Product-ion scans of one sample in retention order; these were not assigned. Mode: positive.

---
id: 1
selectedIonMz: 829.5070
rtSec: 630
mz_values: [243.085, 259.205, 269.174, 299.125, 313.271, 335.254, 465.204, 507.409, 508.421, 519.292, 529.379, 591.310, 611.756, 669.452, 687.734, 743.262, 743.435, 744.438, 745.448, 811.496, 812.518, 813.499, 829.512]
intensity_values: [5, 4, 8, 3, 3, 4, 9, 9, 4, 9, 4, 3, 3, 4, 3, 3, 67, 44, 12, 8, 3, 3, 100]

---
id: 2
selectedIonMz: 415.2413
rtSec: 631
mz_values: [79.053, 121.100, 133.100, 139.061, 148.119, 161.132, 176.146, 219.014, 257.119, 276.126, 277.214, 293.050, 297.146, 317.177, 318.183, 333.178, 335.191, 336.185, 349.170, 351.183, 352.683, 373.206, 375.309, 406.237, 406.739, 406.930, 407.239, 408.240, 415.241]
intensity_values: [7, 4, 8, 5, 5, 4, 4, 5, 6, 12, 9, 6, 5, 16, 4, 16, 30, 9, 6, 16, 5, 10, 4, 100, 41, 5, 12, 4, 20]

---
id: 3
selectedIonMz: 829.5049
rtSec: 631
mz_values: [133.105, 230.988, 259.225, 267.162, 275.200, 281.180, 313.172, 333.211, 334.244, 336.262, 363.120, 386.777, 459.342, 465.208, 497.823, 507.400, 515.775, 519.287, 591.088, 611.595, 678.697, 679.405, 715.447, 730.454, 731.427, 732.434, 743.436, 744.441, 745.447, 753.329, 811.482, 811.519, 812.505, 825.535, 827.484, 829.503]
intensity_values: [4, 4, 6, 5, 5, 4, 6, 4, 9, 5, 5, 4, 4, 14, 4, 9, 5, 25, 5, 7, 6, 5, 5, 7, 5, 7, 100, 51, 16, 4, 15, 18, 11, 5, 12, 73]

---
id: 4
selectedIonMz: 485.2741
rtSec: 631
mz_values: [79.051, 107.089, 121.097, 135.113, 136.059, 158.996, 177.009, 259.204, 261.125, 264.123, 267.122, 277.203, 285.132, 297.141, 313.212, 313.270, 316.111, 319.297, 331.217, 333.176, 334.174, 335.178, 348.159, 348.653, 349.944, 397.160, 439.667, 455.256, 457.344, 463.368, 466.344, 476.275, 476.771, 476.856, 477.255, 485.279]
intensity_values: [7, 8, 16, 17, 7, 8, 7, 12, 8, 8, 9, 7, 8, 9, 11, 7, 7, 8, 10, 8, 14, 13, 10, 14, 11, 9, 7, 9, 7, 7, 7, 100, 63, 8, 10, 25]

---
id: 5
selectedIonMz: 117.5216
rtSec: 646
mz_values: [84.373]
intensity_values: [100]

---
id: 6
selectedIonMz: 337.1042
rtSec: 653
mz_values: [229.084, 236.105, 247.119, 255.844, 296.958, 314.864, 315.106, 315.852, 333.216, 335.144, 337.107]
intensity_values: [6, 13, 9, 6, 7, 11, 13, 7, 11, 8, 100]

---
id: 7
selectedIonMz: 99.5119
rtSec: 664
mz_values: [79.016, 83.083, 88.004, 89.004, 91.029, 97.007]
intensity_values: [30, 16, 73, 31, 41, 100]

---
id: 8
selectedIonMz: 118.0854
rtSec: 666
mz_values: [110.955, 118.084]
intensity_values: [4, 100]

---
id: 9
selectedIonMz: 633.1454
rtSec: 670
mz_values: [87.046, 135.111, 140.067, 175.137, 177.114, 184.898, 190.898, 221.153, 223.063, 259.208, 293.196, 302.053, 303.021, 323.322, 329.871, 337.067, 338.111, 340.840, 341.872, 355.082, 357.061, 360.025, 362.860, 373.103, 374.110, 447.134, 465.698, 489.285, 523.688, 565.769, 570.718, 601.717, 606.719, 631.050, 631.320, 633.150]
intensity_values: [8, 6, 10, 5, 8, 7, 6, 7, 5, 5, 5, 6, 5, 7, 5, 6, 5, 5, 6, 6, 5, 5, 5, 10, 6, 6, 6, 6, 5, 5, 7, 6, 6, 9, 6, 100]

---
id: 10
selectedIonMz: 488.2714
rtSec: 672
mz_values: [91.039, 93.069, 95.082, 97.027, 122.102, 143.001, 145.055, 146.022, 156.044, 161.030, 161.135, 173.011, 176.997, 178.029, 196.108, 216.953, 254.122, 259.120, 277.110, 277.217, 285.107, 317.178, 318.181, 335.191, 336.196, 337.255, 349.161, 349.654, 350.180, 351.166, 358.164, 408.024, 410.093, 460.281, 485.351, 488.276]
intensity_values: [5, 5, 6, 6, 5, 10, 7, 6, 10, 8, 4, 5, 5, 4, 4, 6, 5, 4, 6, 4, 4, 49, 10, 53, 4, 6, 11, 20, 8, 5, 6, 4, 4, 8, 4, 100]

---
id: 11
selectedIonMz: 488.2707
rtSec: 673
mz_values: [91.040, 97.028, 97.061, 103.042, 103.121, 114.054, 121.097, 128.983, 163.038, 170.028, 182.026, 189.009, 235.964, 236.097, 237.022, 244.226, 262.223, 276.031, 279.037, 284.926, 302.864, 316.953, 317.181, 318.183, 327.244, 335.187, 337.196, 339.174, 349.673, 350.161, 358.167, 363.254, 413.678, 418.713, 463.734, 488.273]
intensity_values: [7, 8, 4, 3, 6, 3, 7, 4, 4, 4, 5, 9, 5, 3, 3, 4, 4, 4, 6, 4, 5, 4, 23, 4, 4, 26, 6, 6, 5, 5, 5, 6, 4, 3, 5, 100]

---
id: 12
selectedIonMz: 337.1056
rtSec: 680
mz_values: [90.120, 97.068, 97.100, 100.076, 109.100, 123.114, 137.130, 138.055, 149.132, 152.948, 158.900, 170.147, 176.962, 182.190, 184.207, 198.182, 211.038, 221.016, 223.210, 258.044, 274.884, 282.279, 294.861, 296.179, 303.302, 308.931, 321.311, 322.322, 326.873, 334.865, 335.101, 337.104]
intensity_values: [16, 16, 8, 21, 36, 12, 15, 11, 14, 14, 13, 14, 13, 15, 11, 14, 10, 14, 13, 15, 11, 10, 10, 8, 8, 22, 36, 12, 11, 8, 13, 100]

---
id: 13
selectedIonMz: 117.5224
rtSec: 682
mz_values: [103.955, 104.871, 112.966]
intensity_values: [79, 100, 55]

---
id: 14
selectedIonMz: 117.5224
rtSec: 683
mz_values: [76.931, 77.944, 94.940, 98.013]
intensity_values: [87, 100, 77, 70]

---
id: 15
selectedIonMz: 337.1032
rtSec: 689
mz_values: [107.968, 114.096, 121.101, 127.110, 162.899, 173.091, 224.071, 252.230, 272.839, 297.335, 299.118, 313.860, 314.817, 320.317, 334.186, 337.103]
intensity_values: [10, 13, 7, 8, 9, 7, 9, 9, 9, 9, 8, 7, 5, 7, 9, 100]

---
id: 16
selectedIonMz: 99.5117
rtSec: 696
mz_values: [97.008]
intensity_values: [100]

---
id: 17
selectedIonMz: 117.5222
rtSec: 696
mz_values: [115.525]
intensity_values: [100]

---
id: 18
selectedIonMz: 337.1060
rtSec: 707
mz_values: [83.084, 88.075, 156.957, 159.851, 162.905, 165.044, 172.969, 199.011, 217.100, 232.872, 253.848, 265.882, 272.868, 274.093, 286.922, 307.106, 312.918, 315.853, 335.267, 337.106]
intensity_values: [11, 26, 12, 14, 12, 9, 10, 8, 14, 11, 9, 12, 10, 18, 11, 10, 21, 15, 10, 100]

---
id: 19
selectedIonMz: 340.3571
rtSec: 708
mz_values: [88.063, 116.984, 143.069, 184.886, 190.904, 206.124, 215.804, 227.234, 278.879, 303.921, 338.100, 338.307, 338.336, 338.363, 340.356]
intensity_values: [6, 9, 6, 6, 8, 3, 4, 6, 5, 4, 6, 5, 11, 7, 100]

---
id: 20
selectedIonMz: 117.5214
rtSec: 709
mz_values: [93.958]
intensity_values: [100]

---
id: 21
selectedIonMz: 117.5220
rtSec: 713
mz_values: [76.933, 77.939, 105.011, 115.957]
intensity_values: [100, 62, 79, 50]

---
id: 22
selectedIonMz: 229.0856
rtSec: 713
mz_values: [119.974, 141.068, 159.044, 175.036, 177.955, 186.064, 186.955, 189.039, 197.059, 198.094, 200.981, 201.056, 201.077, 202.057, 209.809, 211.078, 213.051, 229.088]
intensity_values: [15, 4, 11, 5, 5, 8, 6, 8, 7, 4, 8, 5, 5, 8, 13, 9, 19, 100]

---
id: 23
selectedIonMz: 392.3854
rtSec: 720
mz_values: [82.947, 93.069, 110.094, 128.955, 135.113, 138.977, 164.002, 168.172, 184.885, 207.131, 217.151, 228.997, 258.281, 261.205, 264.269, 277.844, 292.289, 294.277, 298.308, 308.292, 324.331, 333.344, 334.326, 334.347, 336.324, 346.790, 348.783, 351.902, 352.203, 374.365]
intensity_values: [36, 100, 50, 22, 83, 40, 24, 59, 52, 34, 34, 45, 34, 28, 52, 33, 29, 38, 43, 38, 28, 34, 50, 72, 33, 40, 34, 33, 29, 60]

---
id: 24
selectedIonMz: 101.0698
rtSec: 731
mz_values: [89.502, 98.005, 101.071]
intensity_values: [4, 7, 100]

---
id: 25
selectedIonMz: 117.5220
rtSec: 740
mz_values: [76.928]
intensity_values: [100]

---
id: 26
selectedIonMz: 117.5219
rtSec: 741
mz_values: [77.935, 85.039]
intensity_values: [83, 100]

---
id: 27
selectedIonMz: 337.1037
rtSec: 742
mz_values: [97.103, 105.063, 139.986, 168.871, 188.905, 218.867, 232.881, 240.303, 268.269, 270.866, 306.871, 311.866, 312.905, 334.102, 335.143, 337.104]
intensity_values: [11, 5, 8, 11, 8, 11, 6, 7, 12, 7, 5, 6, 11, 10, 8, 100]

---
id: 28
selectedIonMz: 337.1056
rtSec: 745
mz_values: [168.059, 168.093, 184.868, 193.194, 195.157, 240.879, 242.850, 254.862, 270.859, 288.888, 289.082, 296.326, 310.867, 311.093, 312.781, 337.103]
intensity_values: [10, 8, 6, 5, 12, 9, 8, 10, 11, 11, 7, 6, 19, 7, 7, 100]

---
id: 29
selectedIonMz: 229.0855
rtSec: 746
mz_values: [88.078, 104.950, 118.966, 119.976, 120.964, 121.972, 131.042, 131.971, 144.080, 145.947, 155.087, 158.961, 160.050, 163.967, 170.070, 175.039, 181.949, 182.891, 183.082, 184.887, 186.977, 189.136, 201.052, 204.995, 206.984, 213.043, 229.089]
intensity_values: [12, 9, 14, 8, 9, 6, 10, 6, 8, 7, 10, 7, 10, 10, 9, 47, 8, 16, 8, 13, 33, 13, 12, 9, 8, 8, 100]

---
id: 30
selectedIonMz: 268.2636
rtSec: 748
mz_values: [141.104, 147.117, 220.916, 221.115, 226.252, 268.267]
intensity_values: [9, 9, 10, 10, 21, 100]

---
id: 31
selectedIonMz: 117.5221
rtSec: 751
mz_values: [76.933]
intensity_values: [100]

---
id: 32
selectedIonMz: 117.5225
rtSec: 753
mz_values: [95.944, 104.932, 112.955]
intensity_values: [74, 47, 100]

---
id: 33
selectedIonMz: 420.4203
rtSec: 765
mz_values: [81.068, 82.946, 90.977, 122.097, 137.131, 150.127, 158.982, 174.138, 179.967, 184.890, 191.078, 212.088, 222.880, 225.048, 226.955, 230.930, 240.888, 240.915, 284.278, 284.822, 285.293, 297.331, 299.126, 308.993, 319.006, 326.340, 352.892, 353.798, 354.816, 359.836, 362.824, 371.774, 377.898, 394.885, 404.159, 420.422]
intensity_values: [7, 16, 8, 8, 9, 10, 5, 6, 5, 10, 5, 7, 5, 6, 13, 9, 8, 6, 6, 5, 5, 7, 5, 7, 6, 5, 5, 5, 8, 9, 7, 5, 5, 6, 6, 100]

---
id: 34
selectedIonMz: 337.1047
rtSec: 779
mz_values: [83.063, 85.065, 90.974, 153.152, 162.900, 170.893, 173.070, 184.880, 219.169, 221.089, 244.219, 254.974, 271.175, 277.138, 277.196, 290.854, 335.208, 335.254, 337.105]
intensity_values: [8, 8, 9, 7, 9, 8, 10, 6, 5, 7, 6, 6, 7, 6, 8, 7, 9, 7, 100]

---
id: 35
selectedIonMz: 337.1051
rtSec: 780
mz_values: [107.966, 109.099, 184.890, 222.891, 249.080, 253.141, 294.894, 320.188, 324.751, 335.116, 335.252, 337.104]
intensity_values: [5, 6, 6, 8, 5, 6, 6, 9, 11, 6, 12, 100]

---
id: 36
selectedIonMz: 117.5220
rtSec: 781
mz_values: [76.932, 94.936, 96.949]
intensity_values: [73, 100, 70]

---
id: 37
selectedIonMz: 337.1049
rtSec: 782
mz_values: [158.965, 162.906, 190.895, 197.084, 209.091, 230.881, 242.854, 278.138, 278.295, 296.339, 313.862, 319.309, 335.059, 335.219, 335.305, 337.102]
intensity_values: [10, 12, 12, 12, 6, 9, 8, 11, 16, 8, 9, 7, 10, 10, 7, 100]

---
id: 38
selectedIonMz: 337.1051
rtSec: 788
mz_values: [142.064, 170.026, 185.874, 203.052, 212.870, 226.954, 251.059, 266.125, 284.000, 302.799, 319.283, 322.317, 335.186, 337.108]
intensity_values: [8, 9, 8, 9, 9, 11, 10, 7, 8, 8, 8, 9, 14, 100]

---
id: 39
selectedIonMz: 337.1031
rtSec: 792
mz_values: [82.946, 93.069, 133.973, 135.002, 158.971, 167.092, 184.886, 190.897, 198.972, 262.113, 293.155, 296.328, 335.183, 335.222, 337.104]
intensity_values: [4, 8, 10, 7, 10, 7, 13, 9, 10, 4, 4, 16, 5, 16, 100]

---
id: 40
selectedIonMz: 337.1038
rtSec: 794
mz_values: [111.045, 190.901, 191.175, 208.865, 218.927, 226.882, 234.068, 254.140, 255.152, 273.018, 275.111, 310.175, 334.970, 335.213, 335.262, 337.103]
intensity_values: [10, 15, 6, 9, 6, 10, 5, 9, 12, 7, 14, 15, 5, 9, 7, 100]

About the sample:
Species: Citrus sinensis
Mass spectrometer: maXis 4G
Study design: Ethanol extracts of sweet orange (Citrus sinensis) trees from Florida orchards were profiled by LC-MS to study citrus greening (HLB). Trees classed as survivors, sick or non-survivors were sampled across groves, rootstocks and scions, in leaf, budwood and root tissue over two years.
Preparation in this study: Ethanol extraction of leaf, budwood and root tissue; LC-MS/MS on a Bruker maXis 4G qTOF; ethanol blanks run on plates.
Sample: material: Leaf; extract: ethanol; strain: Hamlin scion
Title: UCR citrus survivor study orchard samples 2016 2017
